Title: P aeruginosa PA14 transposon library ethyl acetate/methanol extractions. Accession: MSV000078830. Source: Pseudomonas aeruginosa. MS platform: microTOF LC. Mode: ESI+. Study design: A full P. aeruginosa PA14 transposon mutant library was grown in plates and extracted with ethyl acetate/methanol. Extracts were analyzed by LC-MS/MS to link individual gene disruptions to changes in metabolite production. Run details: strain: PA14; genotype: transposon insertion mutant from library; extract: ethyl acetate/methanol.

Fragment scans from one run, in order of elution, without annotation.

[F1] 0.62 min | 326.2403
m/e	norm. int.
213.1242	1000
214.1306	246
190.0326	169
86.1008	159
116.0762	95
215.1227	92
172.0479	90
224.1699	82
264.1558	82
169.0952	77
165.1400	75
112.0634	72
129.1102	65
183.1515	62
192.1001	62
127.0471	60
148.0607	60
218.0848	60

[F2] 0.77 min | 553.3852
m/e	norm. int.
244.1334	1000
229.1587	452
230.1186	305
211.1440	249
245.1355	171
147.0825	138
183.1536	138
282.2220	115
439.1834	115
250.1134	111
126.0506	108
220.1514	108
376.2537	102
125.0863	95
197.1332	95
312.2239	92
130.0536	89
234.1175	89

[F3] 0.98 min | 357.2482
m/e	norm. int.
244.1318	1000
147.0798	317
245.1394	199
130.0554	155
126.0581	105
135.8226	105
162.1076	103
99.0641	91
86.1011	73
297.0948	71
322.1577	71
129.1106	68
183.1521	68
198.1319	66
148.0690	64
167.0959	62
85.0516	57
319.2469	57

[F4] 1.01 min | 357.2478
m/e	norm. int.
244.1344	1000
147.0786	303
130.0516	176
148.0841	176
227.1046	138
116.0737	117
183.1524	111
245.1283	94
185.1670	86
250.1536	82
84.0491	67
167.0871	65
353.2361	65
210.1109	63
98.0640	61
139.0878	61
169.1035	61
70.0705	54

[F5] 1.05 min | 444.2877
m/e	norm. int.
215.1464	1000
230.1191	757
169.1283	271
140.0776	186
244.1320	182
213.0898	139
331.1575	121
310.1320	107
234.1270	104
227.1093	100
184.1095	96
245.1148	96
158.1066	93
214.1025	93
155.0916	89
185.1061	89
186.1222	89
262.1085	89

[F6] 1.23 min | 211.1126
m/e	norm. int.
196.0714	1000
168.0776	928
154.0794	711
182.0877	650
122.0820	638
183.0999	422
167.0708	397
138.1199	385
181.0775	361
197.0738	349
209.0868	337
97.0191	253
169.0959	205

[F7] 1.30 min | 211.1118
m/e	norm. int.
196.0604	1000
183.0937	951
168.0739	672
169.0738	623
197.0792	541
198.1006	492
114.0899	475
156.0774	443
195.1155	443
201.7960	426
200.0702	393
95.0638	328
81.0495	311
179.0597	311

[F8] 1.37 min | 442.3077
m/e	norm. int.
230.1200	1000
244.1284	219
188.0742	114
86.1009	99
116.0730	94
169.1368	94
234.0687	82
186.1659	79
232.8221	79
253.1366	79
213.1207	76
231.1135	76
185.1601	73
206.1019	73
249.0661	73
233.0751	70
245.1384	70
183.1516	67

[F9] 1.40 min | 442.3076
m/e	norm. int.
230.1180	1000
244.1329	544
213.0942	462
86.0970	337
233.0755	289
231.1188	190
72.0855	130
185.1640	127
116.0869	108
329.1776	96
70.0694	94
133.0610	94
225.1318	85
140.0745	82
286.0473	79
125.0761	76
188.0713	71
198.1370	71

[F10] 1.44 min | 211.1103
m/e	norm. int.
168.0723	1000
196.0674	512
183.0990	448
182.0837	242
70.0706	128
169.0777	98
154.0775	84
167.0626	81
184.1019	67
197.0795	67

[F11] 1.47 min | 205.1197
m/e	norm. int.
146.0654	1000
118.0697	928
143.0778	914
115.0591	762
130.0670	628
188.0769	444
170.0621	394
132.0843	365
142.0683	357
144.0837	339
119.0690	271
145.0857	220
159.0973	162
147.0720	155
91.0577	144
160.0688	126
117.0612	112
189.0824	105

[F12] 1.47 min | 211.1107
m/e	norm. int.
168.0734	1000
196.0701	856
183.0944	652
197.0620	110
181.0742	104
184.1108	100
182.0879	97
142.0581	90
176.9767	87
198.0744	80
176.0875	70
194.1202	70
169.0796	50

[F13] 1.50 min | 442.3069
m/e	norm. int.
230.1171	1000
213.0957	142
185.1654	131
70.0696	126
244.1288	85
147.0853	71
86.1009	59
229.1578	59
169.1369	55
72.0801	52
173.1309	52
46.0597	50
309.2128	50
233.0775	47
133.0638	45
101.0787	43
279.0614	43
134.0675	42

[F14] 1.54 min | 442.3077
m/e	norm. int.
230.1190	1000
213.0904	440
70.0704	258
244.1310	177
213.1558	171
231.1256	166
133.0636	138
185.1698	112
359.7952	105
116.0386	101
292.1375	85
130.0534	79
256.0859	77
227.1111	72
234.0752	70
295.1303	70
65.0937	61
173.1302	59

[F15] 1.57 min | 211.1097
m/e	norm. int.
168.0726	1000
196.0669	422
183.0961	299
182.0887	181
169.0773	165
167.0638	157
184.1007	146
193.0814	125
197.0667	64
132.0674	55
114.0560	52
140.0592	52
184.1621	52
166.0505	48
176.9847	48
143.0623	42
120.0481	37
142.0577	37

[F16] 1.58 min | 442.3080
m/e	norm. int.
230.1163	1000
244.1306	291
213.0961	242
133.0655	185
86.1001	161
185.1714	147
233.0732	143
70.0704	126
231.1187	126
169.1366	86
147.0812	84
212.1113	79
170.0830	67
185.1062	65
214.1679	65
328.2141	65
87.0616	61
130.0534	55

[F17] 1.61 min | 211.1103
m/e	norm. int.
168.0731	1000
196.0673	675
183.0963	309
169.0738	183
184.0928	158
197.0768	142
182.0887	93
167.0730	72
141.0566	56
113.0032	55
154.0661	55
181.0743	52
140.0440	50
179.0597	50
170.0813	43
194.0840	43
192.0760	40
70.0704	39

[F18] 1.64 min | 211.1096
m/e	norm. int.
168.0730	1000
183.0934	400
196.0658	330
169.0758	166
182.0853	122
197.0687	95
184.0961	77
95.0517	45
179.0602	39
193.0736	37
165.0712	35
192.0700	35
168.0038	34
175.1582	34
170.0833	33
118.0593	30
144.0760	30
141.0646	29

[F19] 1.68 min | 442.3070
m/e	norm. int.
244.1307	1000
230.1190	971
213.0933	282
70.0689	259
227.1096	256
147.0785	236
233.0693	167
133.0636	144
169.1388	133
231.1122	128
86.0970	123
185.1695	97
214.0942	89
130.0529	85
72.0801	61
173.1296	56
117.0641	54
343.2096	51

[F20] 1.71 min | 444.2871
m/e	norm. int.
244.1326	1000
147.0800	157
130.0548	153
173.1304	141
230.1166	115
245.1339	99
227.1052	89
70.0735	79
86.1032	64
174.1368	44
246.1372	44
184.1189	38
197.1329	34
247.0581	33
148.0867	32
115.0930	32
327.1711	31
169.1409	30

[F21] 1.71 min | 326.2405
m/e	norm. int.
213.1289	1000
172.0421	275
117.0777	205
86.1008	143
183.1408	143
265.0995	143
70.0679	140
130.0680	140
171.1153	140
214.1534	140
98.0640	124
140.0064	116
285.0989	112
110.0751	109
211.1470	109
129.1030	105
209.0773	101
267.0854	97

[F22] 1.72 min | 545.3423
m/e	norm. int.
230.1161	1000
215.1421	815
316.1944	222
195.0819	193
216.1437	187
212.1078	145
331.1688	129
298.1753	126
213.0872	111
199.1182	103
186.0875	101
119.0902	96
303.1701	94
285.1605	87
202.1154	86
187.1149	84
234.0783	82
140.0743	74

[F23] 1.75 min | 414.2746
m/e	norm. int.
244.1322	1000
147.0801	559
213.1272	271
245.1340	160
227.1076	151
143.1233	86
219.1120	78
247.0927	64
216.1312	62
246.1405	62
200.1154	61
86.1045	58
284.1202	58
70.0704	56
169.0703	56
340.7689	56
364.1610	56
116.0798	51

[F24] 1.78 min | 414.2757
m/e	norm. int.
244.1329	1000
147.0814	247
213.1281	246
245.1385	161
143.1228	149
227.1073	94
130.0532	92
70.0703	78
86.1005	65
214.1345	57
148.0861	41
110.0682	35
171.1181	33
198.1206	32
172.1755	30
169.1612	27
211.1187	25
386.2215	24

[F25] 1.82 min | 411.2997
m/e	norm. int.
213.1266	1000
244.1348	547
171.1539	266
214.1282	213
72.0853	175
227.1089	170
147.0825	160
349.1142	116
116.0761	114
346.6770	91
112.0902	89
225.0865	89
282.1034	89
199.0863	86
235.1161	86
130.0567	84
170.0743	84
127.0900	81

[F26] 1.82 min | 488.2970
m/e	norm. int.
244.1340	1000
341.1870	889
229.1599	807
245.1228	510
182.0511	460
217.1376	229
213.1332	176
342.1945	170
171.0838	150
147.0771	141
198.1273	129
230.1621	129
373.1721	129
225.1248	106
120.0806	103
185.0905	100
232.1120	97
102.0547	94

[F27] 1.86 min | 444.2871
m/e	norm. int.
244.1322	1000
147.0794	647
231.1003	266
173.1347	190
245.1237	190
199.1788	167
227.1125	142
129.1102	124
199.1068	115
130.0578	101
286.0899	101
226.1239	99
328.1366	83
185.1756	80
310.1546	80
70.0671	78
196.0605	78
141.0718	76

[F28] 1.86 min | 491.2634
m/e	norm. int.
229.1590	1000
182.0498	600
244.1350	461
217.1365	347
341.1836	314
171.0780	292
230.1690	152
245.1329	136
263.0736	124
199.0753	112
258.1372	108
98.0659	105
134.0452	105
181.0699	105
203.1021	97
427.2272	91
70.0744	79
184.0583	79

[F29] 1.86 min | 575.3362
m/e	norm. int.
331.1615	1000
428.2154	805
217.1378	586
245.1361	337
314.1418	210
120.0849	195
429.2196	193
226.1233	190
229.1118	153
198.1244	150
185.0542	130
244.1275	130
313.1450	122
216.1079	119
342.1706	110
234.1111	108
282.1468	99
372.1965	96

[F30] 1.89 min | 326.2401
m/e	norm. int.
213.1261	1000
70.0692	333
86.1014	175
146.0281	169
180.1218	161
116.0780	153
190.0345	153
214.1352	142
167.1531	128
183.1602	125
211.1471	122
239.1081	122
222.1229	119
173.0553	114
172.0489	103
229.0637	94
229.1607	94
126.9036	92

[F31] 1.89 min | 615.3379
m/e	norm. int.
247.1155	1000
240.1389	163
369.1770	108
248.1203	105
351.1745	93
209.0986	73
129.1084	45
286.1341	44
249.1091	44
358.1530	43
150.0637	40
229.1660	38
597.2546	36
70.0705	34
213.1227	33
340.1435	33
466.2330	30
230.1168	29

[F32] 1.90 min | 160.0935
m/e	norm. int.
117.0609	1000
142.0654	597
96.0609	516
95.0515	371

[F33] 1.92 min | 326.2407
m/e	norm. int.
213.1288	1000
86.1002	206
70.0678	132
214.1284	130
183.1505	129
190.0332	118
116.0766	99
130.0539	73
151.1251	70
171.0993	61
185.1676	61
181.1031	56
146.0306	52
195.9899	48
121.0984	43
128.0554	42
253.0968	42
219.1317	41

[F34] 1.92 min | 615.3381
m/e	norm. int.
247.1148	1000
240.1362	227
369.1863	182
248.1210	160
222.1301	147
150.0613	122
368.1592	117
351.1665	115
129.1076	104
229.1616	102
70.0707	98
249.1160	96
278.1470	92
258.1106	91
286.1433	89
209.0908	70
466.2248	70
358.1352	68

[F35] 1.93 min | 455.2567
m/e	norm. int.
215.1454	1000
216.1475	266
167.0821	149
181.1352	88
182.0927	75
169.1374	69
173.0928	64
241.0979	60
247.0790	60
179.1032	57
361.1762	57
70.0334	56
195.0671	56
411.2571	56
235.1433	52
349.6882	52
356.6960	51
213.0917	49

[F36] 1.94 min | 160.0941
m/e	norm. int.
117.0606	1000
131.0793	748
118.0735	530
105.0464	487
115.0592	452
116.0547	304
142.0659	243
130.0658	235

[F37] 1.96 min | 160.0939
m/e	norm. int.
118.0682	1000
117.0628	863
91.0557	373
92.0620	353
132.0772	294
105.0617	281
145.0539	261
130.0728	248
131.0883	222
133.0735	216
143.0707	216
140.0599	203
95.0496	196
116.0543	190
141.0499	190
142.0661	190
94.0727	183
90.0549	163

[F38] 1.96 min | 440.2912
m/e	norm. int.
212.1106	1000
196.0649	368
213.0941	331
230.1238	326
229.1601	299
327.1690	297
211.1524	265
86.0996	216
183.1487	201
167.0872	191
328.1656	157
264.1348	135
325.1909	135
280.1710	127
195.0795	123
116.0804	105
201.1367	105
282.1161	105

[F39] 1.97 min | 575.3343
m/e	norm. int.
428.2173	1000
217.1366	561
331.1621	478
244.1325	316
226.1255	236
245.1307	236
198.1336	223
70.0674	170
430.2147	159
234.1218	151
429.2191	143
115.0936	140
322.3528	124
212.1124	121
332.1538	121
437.2104	118
227.1158	115
253.1227	115

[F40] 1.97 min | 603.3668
m/e	norm. int.
244.1352	1000
197.1316	218
261.1222	184
407.1894	147
504.2490	106
227.1043	85
136.0801	83
169.1374	76
245.1415	76
374.1810	65
505.2489	62
147.0804	57
360.1907	54
326.1791	47
327.1581	42
198.1395	38
272.1315	37
342.1799	37

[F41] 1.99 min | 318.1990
m/e	norm. int.
300.1756	1000
153.1075	528
227.1250	459
70.0706	379
301.1760	354
147.1171	337
244.1661	299
120.0858	221
228.1293	133
217.1393	126
129.1017	124
135.0807	124
218.1324	124
255.1182	118
84.0487	116
130.0951	114
168.0859	101
246.1809	99

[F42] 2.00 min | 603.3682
m/e	norm. int.
244.1341	1000
197.1339	184
245.1332	159
147.0810	129
136.0790	104
169.1366	103
261.1295	88
360.1973	82
233.1350	76
407.1926	75
227.1093	68
504.2552	63
262.1299	43
84.0844	42
130.0538	33
85.0574	33
457.2599	31
71.0718	29

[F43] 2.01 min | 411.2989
m/e	norm. int.
213.1290	1000
215.1420	163
171.1529	104
70.0706	97
214.1271	89
172.1596	77
101.0724	64
290.0936	64
326.1971	64
147.1087	54
247.0887	53
181.0994	51
197.1335	51
251.1497	51
116.0732	48
377.2193	48
157.0988	46
270.2308	46

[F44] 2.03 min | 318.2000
m/e	norm. int.
300.1764	1000
227.1204	587
244.1705	384
153.1068	280
181.0997	258
147.1186	251
255.1197	232
84.0854	229
120.0853	210
125.0781	194
301.1777	168
203.1208	153
158.0590	152
70.0696	126
130.0748	110
217.1379	103
208.1480	99
228.1203	84

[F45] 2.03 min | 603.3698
m/e	norm. int.
244.1351	1000
197.1334	293
245.1376	167
147.0802	154
169.1364	120
261.1292	110
233.1356	106
407.1968	91
504.2542	71
227.1098	61
136.0810	61
360.1996	48
70.0688	44
198.1321	37
170.1400	24
342.1850	23

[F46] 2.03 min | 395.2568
m/e	norm. int.
266.1309	1000
155.0964	611
249.1046	451
110.0760	396
217.1237	373
221.1103	156
248.1183	152
339.2091	152
199.1164	139
209.0997	119
70.0684	107
238.1302	107
86.1010	102
208.1112	98
364.1742	98
213.0877	94
250.1058	92
288.1672	88

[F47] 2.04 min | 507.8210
m/e	norm. int.
217.1226	1000
314.1743	859
346.1548	334
474.2134	314
363.1822	308
446.2221	296
237.1217	292
345.1693	245
364.1845	237
476.2668	235
208.1077	223
491.2387	207
218.1228	197
246.1244	193
445.2313	171
266.1286	165
327.1581	165
235.1248	161

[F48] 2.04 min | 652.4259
m/e	norm. int.
314.1768	1000
339.2091	315
217.1235	310
315.1801	155
322.1833	132
321.1963	117
634.3569	108
211.1462	102
208.1111	96
226.1255	80
276.1746	58
209.1014	54
635.3619	50
391.2325	48
419.2352	44
207.1031	42
218.1258	42
181.1039	41

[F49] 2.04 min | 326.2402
m/e	norm. int.
208.1127	1000
183.1539	933
229.1578	560
215.1433	386
70.0718	303
116.0732	284
276.1761	254
321.1943	238
213.1297	232
211.1497	211
322.1888	176
207.1023	173
128.0553	168
214.1279	146
225.1303	138
184.1546	108
165.1405	105
101.0313	103

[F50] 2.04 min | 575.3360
m/e	norm. int.
428.2195	1000
217.1373	761
245.1333	503
226.1236	458
331.1658	403
120.0861	365
244.1340	319
230.1194	281
234.1119	264
211.1497	252
216.1042	245
470.2391	242
323.1731	235
218.1413	210
195.1231	197
231.1180	168
126.0651	165
229.1636	155

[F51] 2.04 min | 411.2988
m/e	norm. int.
213.1273	1000
214.1277	139
197.0620	132
126.0580	96
271.0698	94
169.0873	91
185.0980	91
200.1396	87
72.0856	84
227.1292	84
310.1218	84
404.1778	84
219.0885	82
299.0754	79
312.2019	77
341.1348	77
182.0925	72
260.1111	72

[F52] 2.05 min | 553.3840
m/e	norm. int.
244.1348	1000
211.1503	285
183.1553	148
212.1148	124
147.0832	111
245.1335	102
325.2079	69
197.1317	61
378.8429	59
213.1157	54
440.2666	54
282.2975	52
327.1773	50
218.1325	46
98.0606	44
236.0824	44
286.1446	43
471.8011	42

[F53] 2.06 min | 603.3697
m/e	norm. int.
244.1350	1000
197.1341	185
147.0809	120
169.1386	101
245.1356	85
136.0822	67
407.1976	64
233.1313	64
261.1282	59
70.0701	55
504.2520	53
227.1060	48
360.1976	39
408.1933	22

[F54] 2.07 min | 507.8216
m/e	norm. int.
217.1229	1000
314.1748	540
266.1303	372
363.1826	343
474.2189	294
235.1239	249
345.1743	241
295.1546	183
346.1603	176
70.0711	161
110.0736	159
208.1173	140
237.1154	139
473.2276	126
491.2377	123
191.0863	122
328.6933	110
315.1750	109

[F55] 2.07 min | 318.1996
m/e	norm. int.
300.1765	1000
227.1214	626
244.1694	446
217.1351	289
153.1058	217
226.1604	214
84.0839	201
120.0862	201
182.0963	175
70.0691	167
132.0900	165
255.1162	165
136.0782	155
301.1717	152
98.0644	139
125.0739	139
130.0885	126
283.1407	126

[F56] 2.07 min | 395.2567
m/e	norm. int.
110.0755	1000
266.1270	824
155.0977	471
217.1212	470
249.1024	325
70.0707	222
181.0986	150
267.1311	147
248.1223	144
328.1429	142
199.1126	121
111.0742	116
221.1094	111
334.1945	109
225.1454	108
226.1220	101
314.1804	98
183.1523	95

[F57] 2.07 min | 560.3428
m/e	norm. int.
217.1233	1000
231.1012	422
203.1066	294
218.1281	90
232.1020	47
185.0957	40
330.2085	37
204.1092	35
86.0993	33
344.1829	29
199.1139	26
168.0727	22
169.0995	22
140.0750	21

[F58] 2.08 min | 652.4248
m/e	norm. int.
314.1769	1000
217.1237	267
208.1135	180
315.1805	149
339.2086	136
321.1935	113
322.1847	87
634.3638	84
427.2588	76
391.2414	75
209.1029	57
198.1285	56
226.1280	48
211.1559	45
436.2562	39
181.1052	37
635.3594	35
276.1778	35

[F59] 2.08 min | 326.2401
m/e	norm. int.
229.1597	1000
215.1408	606
213.1275	449
183.1490	381
70.0674	282
322.1889	151
208.1120	141
209.0969	138
116.0756	136
72.0879	97
189.1177	97
311.1060	94
172.0496	91
170.1419	89
199.1167	89
74.0634	86
146.0276	86
186.0970	86

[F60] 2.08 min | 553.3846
m/e	norm. int.
244.1334	1000
211.1483	234
212.1118	147
147.0797	114
183.1515	95
327.1743	75
245.1399	72
227.1067	66
310.2178	53
229.1524	52
184.1150	48
230.1187	48
440.2482	35
343.2067	29
198.1285	28
169.1393	27
218.1046	27
196.0684	25

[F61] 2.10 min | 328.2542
m/e	norm. int.
229.1596	1000
215.1440	446
183.1520	372
230.1630	233
70.0694	167
190.0424	132
213.1298	128
169.1373	90
208.1080	89
156.1099	87
207.1012	83
146.0310	76
191.0422	71
185.1763	68
217.1077	66
101.0725	62
86.0952	61
142.0886	61

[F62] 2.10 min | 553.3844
m/e	norm. int.
244.1353	1000
211.1472	330
183.1535	153
245.1329	131
147.0794	117
212.1096	83
229.1576	58
246.1302	57
230.1170	55
343.1953	51
227.1055	44
310.2080	41
407.2725	39
226.1219	37
198.1310	34
440.2621	28
182.7986	26
197.1277	23

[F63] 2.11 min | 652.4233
m/e	norm. int.
314.1754	1000
217.1213	465
208.1110	263
339.2050	259
315.1747	250
634.3618	182
322.1805	129
180.1172	117
321.1922	115
427.2513	112
211.1463	109
181.1052	107
391.2344	105
209.0962	81
213.1252	65
476.2703	61
126.0652	58
70.0707	55

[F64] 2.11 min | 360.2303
m/e	norm. int.
229.1597	1000
104.0571	131
86.1011	127
213.1159	111
201.1262	96
174.0972	82
247.1233	80
158.1153	76
173.1145	76
244.1620	76
84.0845	73
227.1198	69
102.0167	67
166.0593	62
209.1334	62
116.0733	60
252.1040	60
192.1009	58

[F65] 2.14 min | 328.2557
m/e	norm. int.
215.1441	1000
229.1619	389
86.1005	242
183.1525	185
70.0677	130
72.0856	69
211.1502	66
212.1397	66
169.1411	54
166.0427	46
248.1218	44
181.0960	41
323.1878	41
207.1009	40
216.1546	39
110.0754	38
200.1069	38
275.2415	38

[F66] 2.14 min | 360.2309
m/e	norm. int.
229.1574	1000
70.0695	218
183.1544	172
217.1451	114
104.0564	111
129.1105	111
230.1652	109
184.0675	100
205.1009	100
118.0940	95
115.0864	86
222.1043	86
147.9913	79
156.0779	79
181.1218	72
195.1517	72
211.1492	72
244.0721	72

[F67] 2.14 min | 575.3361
m/e	norm. int.
428.2167	1000
217.1322	740
331.1667	649
226.1245	499
245.1341	422
234.1097	278
120.0861	276
216.1037	225
429.2145	162
341.1935	158
215.1362	153
279.1326	130
266.1161	118
313.1599	116
447.2611	109
470.2396	109
523.2084	100
244.1474	95

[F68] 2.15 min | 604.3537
m/e	norm. int.
169.1366	1000
233.1332	704
489.2422	595
227.1057	566
326.1764	526
261.1261	483
244.1355	477
197.1324	469
461.2437	379
360.2010	328
342.1925	227
136.0804	221
441.2279	195
369.1417	190
490.2416	184
70.0669	175
246.1278	170
245.1274	164

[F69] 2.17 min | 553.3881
m/e	norm. int.
244.1347	1000
211.1485	258
183.1544	128
147.0810	114
245.1370	95
227.1073	58
310.2171	33
169.1382	32
292.2042	27
212.1489	22
197.1319	20
343.2042	20

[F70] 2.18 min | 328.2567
m/e	norm. int.
215.1450	1000
216.1426	290
229.1624	277
70.0706	254
183.1508	208
169.1325	164
129.1105	120
167.0957	103
136.0752	84
86.1041	78
148.0689	76
190.0555	76
192.0476	71
197.0977	71
146.0361	65
172.0425	63
230.1502	63
122.0653	61

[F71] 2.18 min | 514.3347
m/e	norm. int.
415.2229	1000
284.1297	828
155.0871	382
243.1378	316
169.1368	286
256.1348	230
197.1343	228
302.1407	180
187.0772	174
127.0918	153
416.2286	149
254.1529	129
318.1726	120
159.0807	117
383.2032	114
244.1368	103
355.2037	103
397.2097	95

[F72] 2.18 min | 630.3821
m/e	norm. int.
244.1345	1000
245.1395	199
147.0808	143
227.1094	103
391.1996	97
129.1033	76
387.2089	70
369.1886	49
337.1920	48
484.2487	48
222.1315	41
359.2091	38
388.2050	38
309.1864	35
575.7429	33
254.1522	32
197.0620	31
304.1676	30

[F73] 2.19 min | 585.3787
m/e	norm. int.
472.2414	1000
226.1257	663
183.1585	546
355.1663	511
227.1211	471
357.1747	441
375.1881	373
198.1288	358
468.2553	327
240.1070	280
455.2138	280
241.0819	262
258.1133	212
473.2572	207
70.0705	191
339.2039	176
358.1799	176
229.1265	154

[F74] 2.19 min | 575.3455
m/e	norm. int.
428.2183	1000
217.1381	873
245.1381	558
226.1243	406
331.1676	341
120.0863	328
244.1341	183
447.2615	173
530.2955	156
218.1360	151
195.1215	131
246.1370	126
430.2248	118
227.1029	114
448.2581	114
70.0696	112
314.1580	103
259.1456	99
